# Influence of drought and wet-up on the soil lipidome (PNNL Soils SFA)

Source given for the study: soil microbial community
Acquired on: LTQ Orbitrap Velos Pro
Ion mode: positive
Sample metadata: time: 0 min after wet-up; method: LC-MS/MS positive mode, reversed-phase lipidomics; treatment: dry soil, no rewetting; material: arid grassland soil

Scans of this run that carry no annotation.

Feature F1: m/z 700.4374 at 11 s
383.2886;140 411.2147;224 439.2560;136 474.3407;127 488.2520;148 530.3607;159 558.3510;632 586.3033;170 587.3898;295 654.4973;217 655.4609;290 672.4307;999 682.4490;866 683.4205;279

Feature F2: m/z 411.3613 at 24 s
121.0031;79 275.1889;193 285.1851;83 287.2010;94 289.2326;83 313.2724;79 327.3422;131 351.2906;102 355.3361;79 365.2853;73 375.3793;101 383.3346;116 393.2992;999 394.3053;236

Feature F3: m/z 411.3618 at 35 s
121.0226;94 163.1128;54 269.1972;54 271.0456;72 275.2085;166 287.1831;103 299.2975;80 309.2141;64 313.3486;96 327.1985;98 351.1054;62 393.2883;999 394.2444;155 411.3650;118

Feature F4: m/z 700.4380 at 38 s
383.2894;106 411.3945;199 474.2853;85 530.3917;115 544.3661;86 558.3563;446 586.3935;234 587.3724;227 601.3898;97 654.4516;199 655.4798;197 672.4604;999 682.4576;659 683.5342;207

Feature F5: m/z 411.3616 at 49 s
121.0396;79 163.1154;74 271.0984;68 275.2825;179 287.2308;73 289.2689;79 299.3230;84 309.3050;67 327.3045;123 351.2329;70 369.2595;74 383.3245;94 393.3030;999 394.2969;140

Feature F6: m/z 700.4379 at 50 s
383.2885;122 411.3050;278 445.2479;93 488.4371;111 530.5336;158 558.3785;519 586.4346;221 587.3870;264 601.4891;108 654.5941;184 655.4823;210 672.4464;999 682.4781;708 683.5098;238

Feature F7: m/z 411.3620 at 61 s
121.0549;61 135.0326;61 163.0496;56 191.0895;61 271.1257;59 275.2438;139 287.1742;95 295.2264;64 313.2171;78 327.3269;87 341.2514;62 375.2657;60 393.2929;999 394.2752;135

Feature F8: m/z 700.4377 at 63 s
411.3370;231 439.3979;137 445.3163;145 474.3756;118 530.4078;134 558.3766;624 586.4310;155 587.3820;294 601.4363;130 654.5128;177 655.5032;174 672.4744;999 682.5346;646 683.5513;233

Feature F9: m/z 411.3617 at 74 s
121.1103;69 191.1646;68 271.2540;74 275.2491;151 287.2159;65 309.1802;67 313.2417;102 327.1789;131 341.2597;58 351.0465;82 369.1369;72 383.3475;79 393.2390;999 394.1765;167

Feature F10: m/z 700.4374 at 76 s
383.3811;140 411.4024;226 445.3901;92 474.3203;120 516.4639;95 558.3568;591 586.4028;250 587.4290;329 601.5372;114 654.5015;193 655.4382;186 672.5097;999 682.5201;816 683.6259;240

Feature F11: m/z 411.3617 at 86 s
121.0470;79 177.1870;54 191.1879;66 275.2390;114 289.3011;51 299.1609;55 313.3338;92 327.2493;95 351.1926;59 353.2368;68 375.3949;60 383.4589;81 393.3612;999 394.3693;165

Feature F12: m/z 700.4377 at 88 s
298.0835;103 411.2908;160 474.3340;103 488.3940;109 544.4511;143 558.4100;656 586.3671;269 587.5216;306 601.5645;133 654.5147;132 655.5154;246 672.6179;999 682.5281;823 683.5269;265

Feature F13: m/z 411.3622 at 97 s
121.1031;69 271.1822;85 275.2681;140 289.2923;56 295.2487;81 309.2425;77 313.2530;93 327.2913;104 351.2616;117 369.3320;57 375.3382;85 383.3248;60 393.3409;999 394.2575;167

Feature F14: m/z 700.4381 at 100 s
411.2132;239 439.3090;118 445.3182;113 474.3735;126 544.3241;113 558.3645;557 586.3954;227 587.3650;329 601.4611;144 654.5920;207 655.5087;292 672.4910;999 682.4843;994 683.5246;260

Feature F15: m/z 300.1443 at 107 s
147.0180;58 198.2021;50 208.2078;50 226.0615;50 240.2758;154 241.0712;346 243.0817;90 244.2051;52 255.3111;198 258.2777;176 258.9614;74 282.2564;999 283.3163;481 284.1476;117

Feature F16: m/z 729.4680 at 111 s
120.0807;432 213.1593;597 227.1752;999 256.1653;346 261.1591;476 290.1492;943 294.1807;603 326.2425;755 393.2495;495 403.2324;695 404.2380;523 407.2637;887 506.3327;545 571.3635;348

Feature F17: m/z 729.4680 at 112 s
503.3055;25 586.4316;25 587.5004;61 616.4199;58 653.4165;999 671.4520;57 683.5778;27 684.6542;42 698.5316;37 700.6675;58 701.5424;122 710.5297;26 711.5089;134 712.4938;69

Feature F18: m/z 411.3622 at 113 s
121.1453;79 271.2832;73 275.2251;229 287.1530;78 299.2703;85 309.2560;71 313.2264;99 327.3540;75 351.2566;93 353.2907;69 355.2267;63 365.2074;61 393.3416;999 394.2988;219

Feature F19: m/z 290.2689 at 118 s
169.0514;131 201.9966;436 206.1537;105 230.0620;113 231.1919;270 235.1363;193 242.2233;999 244.0487;198 246.1602;163 247.9643;145 249.1772;260 272.2436;547 273.1281;737 290.2708;130

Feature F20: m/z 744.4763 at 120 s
631.4386;25 639.5957;21 667.5036;38 668.4890;160 681.4167;210 685.8326;90 686.5405;999 699.6967;33 712.6035;81 716.5988;36 725.7228;24 726.4885;105 727.5321;38

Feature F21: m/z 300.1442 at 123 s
217.1301;93 237.1922;63 240.1667;75 241.0857;312 246.2658;71 251.0627;256 255.2606;175 258.2495;119 259.1537;65 265.3151;66 268.0461;122 269.0072;112 282.1623;790 283.1203;999

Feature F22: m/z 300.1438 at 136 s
136.0614;15 179.0340;13 180.0364;12 215.0703;11 257.0797;14 257.1150;11 271.0957;12 272.1023;11 281.1164;30 281.1536;33 282.1186;43 282.1544;22 285.0748;27 300.1441;999

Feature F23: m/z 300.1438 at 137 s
240.0894;63 253.1911;53 254.2407;99 255.2099;60 256.2245;65 257.1818;53 264.2180;88 265.1503;78 268.0929;120 271.0895;88 272.1276;181 281.1126;387 282.1140;999 283.0937;282

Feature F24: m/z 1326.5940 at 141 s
327.0204;339 345.0418;482 431.1657;839 517.1511;861 603.2358;679 671.3029;391 689.3110;999 775.4315;631 861.4186;683 947.5760;450 1033.5929;559 1119.4790;489 1205.6420;337 1291.5875;623

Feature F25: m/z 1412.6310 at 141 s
345.1012;503 413.1202;353 431.2186;758 499.1689;395 517.2007;906 585.1443;685 603.1858;999 671.2358;646 689.3826;652 756.9880;363 775.3536;972 861.2809;693 947.5551;474 1377.6487;636

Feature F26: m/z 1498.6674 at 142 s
344.9745;400 413.2255;463 431.2642;722 517.2772;769 585.2074;562 603.3583;999 671.3247;480 689.4053;723 775.4993;578 861.5247;586 947.4362;447 1119.4546;538 1205.4956;481 1463.3575;403

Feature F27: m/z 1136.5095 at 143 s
240.9517;479 327.0987;999 345.1683;246 413.2602;479 431.2055;346 498.6806;324 499.3520;650 517.1866;476 585.1587;824 603.3993;452 671.4213;453 689.3519;297 757.3625;433 1118.6796;449

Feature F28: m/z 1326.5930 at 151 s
155.0697;999 173.0792;91 176.2266;57 241.1050;74 301.2928;58 319.1291;69 479.4637;66 522.4090;58 552.2292;67 651.8740;58 704.6290;60 890.3971;58 949.2158;60 1177.5109;60

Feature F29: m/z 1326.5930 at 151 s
327.0644;319 431.2451;565 517.2058;569 603.2073;595 689.4282;552 775.4188;671 861.4326;650 947.5253;477 1033.4661;452 1119.6516;338 1223.6042;436 1291.7327;435 1294.8364;441 1308.8097;999

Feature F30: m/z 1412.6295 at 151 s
431.2706;458 517.2137;267 603.2983;514 775.4808;376 1068.4786;294 1241.3663;280 1306.6609;262 1323.9624;256 1353.0428;356 1380.8318;632 1381.9086;273 1394.0231;999 1394.8562;869 1395.8767;281

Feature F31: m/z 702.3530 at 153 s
598.3370;535 599.3702;272 620.3052;301 641.5035;113 642.2672;422 657.4010;109 658.3344;239 659.4113;100 667.3559;122 669.4111;197 670.3751;233 683.4481;545 684.3723;999 685.3685;243

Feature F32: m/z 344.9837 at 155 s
104.9919;625 123.0413;21 180.9780;69 197.0782;25 232.0704;23 262.9808;999 271.1141;22

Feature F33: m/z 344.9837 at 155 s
123.0156;39 137.0262;50 196.9989;85 211.0221;29 213.1049;42 262.9369;999 271.0326;201 275.1627;52 285.0297;50 313.1725;71 317.1402;33 326.1524;29 327.0981;266 328.1257;31

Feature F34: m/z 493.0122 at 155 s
104.9919;375 186.9951;246 247.0034;999 268.9978;22 329.0062;153

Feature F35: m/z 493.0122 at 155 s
268.9236;192 328.9357;820 344.9559;21 407.1371;31 409.4579;21 410.9702;999 433.1227;60 461.2037;48 475.2108;102

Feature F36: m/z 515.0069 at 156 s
104.9920;291 186.9952;999 268.9980;513

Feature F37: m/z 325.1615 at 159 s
181.0533;176 183.0741;188 193.0403;645 207.0551;255 209.0269;157 223.0995;137 237.0582;773 251.0901;318 265.1133;524 267.0589;299 289.1227;144 293.1249;428 307.1230;999 308.1461;166

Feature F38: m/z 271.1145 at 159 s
83.1018;51 123.1064;148 124.9724;59 137.0696;236 139.0822;78 181.1339;67 183.0896;51 188.9653;59 197.0523;999 211.1545;61 225.1691;51 239.1439;150 243.1680;66 253.1133;440

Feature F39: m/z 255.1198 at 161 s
123.0204;117 136.9931;95 181.0464;301 195.0540;999 197.1552;27 209.0516;24 223.0874;66 237.0845;161

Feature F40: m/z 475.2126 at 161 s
123.0412;7 169.0829;5 181.0836;5 197.0786;6 217.0439;7 303.0811;7 311.1462;10 415.1370;6 443.1882;227 475.2155;999

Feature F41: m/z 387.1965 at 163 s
123.0413;167 137.0571;87 138.0649;89 181.0833;280 183.0624;514 195.0285;96 195.0988;326 197.0781;164 255.1199;999 313.1618;114 318.1068;114 325.1766;69 351.1555;88 369.1663;741

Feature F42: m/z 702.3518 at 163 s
598.3863;299 599.3735;164 620.3288;94 642.3058;357 643.3849;88 657.4200;116 658.4012;138 666.4338;125 667.4025;111 669.5099;174 670.4285;222 683.4161;470 684.3868;999 685.3975;187

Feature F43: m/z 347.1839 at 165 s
203.0701;70 217.1219;174 235.1326;68 259.1324;260 261.1118;165 273.1117;224 277.1433;141 287.1274;100 289.1413;72 301.1791;75 305.1378;102 311.1638;276 329.1742;701 347.1792;999

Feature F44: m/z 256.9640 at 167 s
180.9752;103 183.1059;90 195.0033;126 196.0392;316 197.0813;383 199.0109;160 201.1236;102 215.1482;153 224.1603;89 225.0717;336 229.0532;222 238.0747;135 239.0505;999 240.1251;158

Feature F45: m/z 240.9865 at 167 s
165.0463;55 167.1068;81 180.1971;45 181.0989;527 183.1173;98 195.1214;103 199.0760;119 205.1191;116 208.1236;81 209.0152;235 212.9965;81 222.1556;101 223.0667;999 224.0643;66

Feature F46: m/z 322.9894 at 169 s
180.9781;999 191.0679;41 193.0833;108 209.0782;67 235.1307;70 240.9866;148 263.1252;124 265.1043;101 265.1407;125 291.0822;45 291.1563;219 305.1358;60 305.1739;40 322.9922;170

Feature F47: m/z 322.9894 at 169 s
180.9572;79 193.0466;141 209.1065;76 221.1571;78 223.1480;97 235.0765;119 249.1565;82 263.0952;459 265.0974;252 277.1432;104 287.1939;99 291.0951;492 304.1701;226 305.1131;999

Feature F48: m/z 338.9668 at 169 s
137.0574;29 180.9781;266 181.0836;24 193.0834;24 207.0987;21 209.0780;82 237.1095;23 251.1253;37 256.9641;999 274.9746;64 307.1512;67 338.9707;61

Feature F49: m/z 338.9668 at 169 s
137.0031;134 180.9936;140 209.0101;608 221.1149;185 251.0311;363 256.9581;184 265.0851;302 279.0652;453 281.1507;195 293.1023;135 303.2015;136 307.1076;554 320.1553;260 321.1412;999

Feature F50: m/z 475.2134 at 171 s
343.2389;48 345.1169;84 375.1917;50 387.2206;104 397.1223;52 401.2857;76 415.1717;469 431.3019;64 433.1852;78 439.2688;126 443.2224;303 456.2760;131 457.2471;999 458.2641;113

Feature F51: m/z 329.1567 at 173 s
122.9679;76 136.9882;343 181.0763;165 183.0576;373 197.0066;248 239.0461;110 255.0723;999 259.0514;128 269.1364;127 273.0981;68 287.1285;132 301.0399;79 311.0871;598 312.1110;72

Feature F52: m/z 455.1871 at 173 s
267.1096;93 323.1963;123 325.1741;97 367.1823;157 381.2718;149 383.1555;200 395.1769;340 397.0763;123 419.2466;167 423.2114;166 436.4429;151 437.2525;999 438.2397;81 455.1895;286

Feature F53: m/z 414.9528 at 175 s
256.9360;94 327.1726;59 341.2650;55 345.2306;80 347.1793;107 355.1894;94 357.2357;53 369.2629;48 379.2249;103 383.2025;63 387.1908;46 396.2381;152 397.2684;999 398.1966;48

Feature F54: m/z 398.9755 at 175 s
255.0909;143 256.9004;448 311.1627;134 325.1162;129 339.2229;191 353.2075;109 357.1377;444 358.1216;535 367.1896;187 371.1508;181 375.2588;115 376.1039;152 380.2467;229 381.1974;999

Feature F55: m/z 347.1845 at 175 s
195.0651;49 217.1219;164 235.1322;71 259.1325;225 261.1117;97 273.1117;125 277.1431;116 287.1276;102 289.1409;53 301.1794;67 305.1379;136 311.1637;238 329.1740;601 347.1819;999

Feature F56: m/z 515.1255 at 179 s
391.0335;315 427.2723;57 445.0438;533 447.1922;164 455.2177;169 457.2866;56 469.3257;54 471.2401;57 479.2718;255 483.2408;69 485.0727;70 496.3176;197 497.2853;999 498.2975;92

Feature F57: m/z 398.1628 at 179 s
233.0114;56 245.0846;131 256.9641;999 263.0949;88 271.0634;85 274.9748;99 289.0740;501 307.0846;334 325.0958;77 329.1431;88 330.1772;68 357.1364;861 375.1472;653 393.1576;160

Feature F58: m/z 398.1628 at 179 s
256.9022;55 330.1634;27 357.0890;999 363.1718;35 375.1079;288 379.2019;61 380.1869;146 381.1561;89

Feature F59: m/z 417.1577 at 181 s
293.0165;60 331.0791;145 339.1088;53 349.0982;365 355.1769;84 357.0836;465 358.1539;48 361.1151;177 373.1564;139 375.1393;105 381.2229;170 398.2625;159 399.2007;999 400.1977;54

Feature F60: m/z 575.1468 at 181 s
459.0928;66 461.1346;57 471.1168;130 513.1537;366 514.4016;60 515.1696;491 516.2300;45 531.2364;60 533.2414;40 539.2733;110 543.2874;54 556.4632;325 557.2419;999 558.2826;68

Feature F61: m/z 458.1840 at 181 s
256.9633;213 273.0800;71 291.0864;66 327.1649;52 355.1583;194 373.1684;125 381.1366;271 394.2074;45 399.1469;999 417.1570;726 422.2342;57 435.1690;107 440.2448;151 441.0528;47

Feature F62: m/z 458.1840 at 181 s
373.1943;52 395.3641;46 396.1869;196 398.1617;192 399.1116;179 414.2043;51 416.3340;92 417.1395;999 422.2655;92 423.2605;88 435.0933;243 439.3328;141 440.2454;627 441.2220;314

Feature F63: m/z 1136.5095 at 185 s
240.9928;584 327.1580;849 345.1122;401 413.0818;759 431.2508;577 499.1761;678 517.1967;659 585.2407;999 603.2534;461 671.2979;733 689.4565;343 757.3942;563 843.1160;395 1118.6874;661

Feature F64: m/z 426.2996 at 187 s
270.2187;60 321.1829;64 326.0896;98 366.2647;145 367.2161;64 380.2161;94 384.3826;73 385.1862;121 390.2804;83 391.3174;159 394.2394;94 398.3475;106 408.2238;999 409.2414;642

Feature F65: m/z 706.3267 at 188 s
133.0859;32 155.0697;51 173.0804;999 197.1493;22 312.1555;29 688.3841;26

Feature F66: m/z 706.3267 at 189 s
172.9695;999 258.9433;395 344.1622;76 345.0938;448 430.9908;235 517.2901;71 638.4183;86 646.3488;112 669.4133;67 670.4017;124 671.3514;105 687.4490;354 688.4251;847 689.3760;421

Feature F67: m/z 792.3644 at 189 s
155.0694;55 173.0803;999 214.0294;20 440.4513;21 502.4153;23

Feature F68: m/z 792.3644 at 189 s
173.0112;999 258.9147;561 345.0031;760 431.0291;395 517.0610;148 603.2277;92 732.5172;156 748.5311;115 756.4250;131 757.4934;69 760.5566;114 764.4709;116 774.4832;997 775.4818;183

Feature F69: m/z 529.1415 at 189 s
135.1166;22 161.0593;50 163.0750;122 335.9461;21 392.0083;164 393.0163;96 405.0160;999 423.0267;52 441.0526;30 445.0469;129 459.0628;444 460.0708;82 461.0781;101

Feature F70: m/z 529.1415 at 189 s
349.1799;58 405.0998;108 459.1218;179 461.1588;71 469.2401;124 475.2129;62 477.3096;68 483.3674;51 493.3033;304 494.3020;52 495.3028;100 510.3169;171 511.2991;999 512.2521;99

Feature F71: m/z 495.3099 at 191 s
133.1010;208 135.1166;329 323.2360;119 341.1748;120 343.1903;152 375.2311;114 393.2413;353 409.2366;107 411.2525;231 421.2364;101 449.3050;123 459.2898;306 477.3004;999 495.3136;926

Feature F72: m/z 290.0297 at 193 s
230.1533;142 231.0366;80 243.0457;68 244.2421;82 245.1330;161 247.1735;108 253.2339;65 255.1442;153 258.1944;121 261.2216;125 269.9938;78 271.1365;812 272.1724;999 273.0534;634

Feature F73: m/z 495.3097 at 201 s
135.1166;181 323.2361;100 341.2460;98 343.1894;116 351.2296;95 365.2455;98 369.2405;139 391.2262;174 393.2415;344 407.2573;111 411.2523;259 459.2889;239 477.2999;977 495.3122;999

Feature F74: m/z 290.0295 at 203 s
151.0316;88 205.0786;103 230.1334;131 231.1114;156 232.2223;98 243.2841;89 247.0286;119 255.1948;220 257.9577;98 260.0774;113 262.1924;132 271.1875;289 272.2047;999 273.2108;729

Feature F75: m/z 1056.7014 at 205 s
133.0838;841 172.1579;798 177.9948;903 246.7700;983 247.1699;846 269.9868;943 373.9310;782 448.3410;874 458.4787;906 490.4658;819 578.7740;926 714.9202;819 770.0157;943 982.9192;999

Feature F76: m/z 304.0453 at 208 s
183.1741;270 256.2265;7 284.0391;29 286.0608;12 304.0456;999

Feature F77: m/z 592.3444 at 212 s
295.1175;100 376.2461;50 394.1967;238 479.3131;88 493.2912;999 516.3661;163 521.2616;313 547.3546;158 556.4302;55 557.3541;67 564.3990;634 573.5269;77 574.3842;495 575.3187;109

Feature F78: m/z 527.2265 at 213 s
153.0522;108 161.0254;58 171.0692;102 313.1242;83 331.1624;181 349.1497;414 459.1079;26 467.2731;60 481.3469;27 491.3303;108 499.3759;26 508.4726;102 509.3039;999 510.3286;81

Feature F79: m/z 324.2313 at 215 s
190.1456;38 217.0804;42 222.1336;42 252.0370;44 278.1788;90 288.1564;58 289.2172;46 292.1460;64 296.0696;38 305.2734;171 306.1824;999 307.1542;500 310.2648;55 324.2336;41

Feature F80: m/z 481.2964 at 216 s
345.2269;25 393.2459;48 411.2833;45 413.2436;26 421.2471;37 423.2611;25 425.2376;26 427.3508;37 435.3199;42 445.3190;188 453.3235;29 462.4434;104 463.2893;999 464.2461;37

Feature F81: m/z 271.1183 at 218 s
175.1411;65 197.1540;60 211.0842;193 213.1432;73 215.1364;69 225.2269;158 226.1726;55 227.1450;100 229.1903;220 235.2557;104 243.1347;322 252.1626;80 253.2132;999 254.2034;132

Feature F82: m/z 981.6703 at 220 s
369.2489;41 482.3776;91 511.3679;32 553.3964;76 595.4897;183 613.4719;51 624.4491;130 666.4969;202 709.6489;40 737.5371;804 755.5495;61 850.6287;999 851.5083;38 963.6434;183

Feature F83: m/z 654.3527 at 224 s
312.1543;999 313.2206;58 326.2609;64 489.3275;48 513.1096;64 541.5099;114 555.3632;57 618.4608;101 619.4320;57 622.3947;54 626.5139;111 635.4464;102 636.4813;970 637.4411;298

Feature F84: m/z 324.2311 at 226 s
170.1088;40 190.1452;39 221.0883;61 222.1512;71 226.2086;60 278.2517;61 280.1196;41 288.2879;49 289.2493;117 292.2122;102 296.1802;96 305.2658;72 306.1828;999 307.1766;583

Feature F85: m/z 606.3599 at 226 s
295.0975;88 309.1428;63 394.2318;147 408.2447;177 493.2810;388 507.2973;999 521.3146;122 530.4127;314 535.3401;222 561.3983;151 571.3787;121 578.3949;731 588.3730;431 589.4111;196

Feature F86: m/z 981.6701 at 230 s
369.3200;42 482.3478;78 553.3687;70 595.4932;154 613.5178;49 624.4534;117 666.5038;210 709.5628;42 737.5481;818 755.6132;48 850.6523;999 963.5980;315 964.5906;75 981.6798;93

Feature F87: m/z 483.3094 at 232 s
133.1010;311 135.1167;600 225.0755;279 243.1741;225 329.1744;202 379.2258;175 391.2266;197 395.2572;354 397.2371;288 409.2365;188 415.2474;222 447.2892;650 465.3000;999 483.3125;859

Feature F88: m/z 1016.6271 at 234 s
592.4069;41 625.4642;25 643.4521;335 661.4460;999 662.3001;29 675.4706;33 679.5411;25 833.5727;24 851.7026;53 972.7819;25 980.7199;33 984.8012;31 998.6791;473 999.7294;25

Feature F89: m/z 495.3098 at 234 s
109.1008;170 133.1009;304 135.1166;460 323.2362;157 325.1793;175 341.1741;215 343.1900;248 375.2310;157 381.2403;160 393.2415;517 411.2523;286 459.2892;379 477.3005;909 495.3140;999

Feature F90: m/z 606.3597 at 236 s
295.1799;104 394.3016;177 408.3220;112 493.2667;488 507.2967;999 521.4062;133 530.3896;167 535.2967;266 561.3749;168 571.3461;167 578.4047;784 587.5168;92 588.3804;670 589.3471;192

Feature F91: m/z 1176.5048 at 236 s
834.7311;52 860.7017;54 864.6526;44 1030.6113;54 1063.6334;55 1088.5061;40 1116.6881;47 1126.7898;52 1132.6537;131 1140.7499;74 1144.8052;42 1148.6354;42 1158.6296;999 1159.7612;65
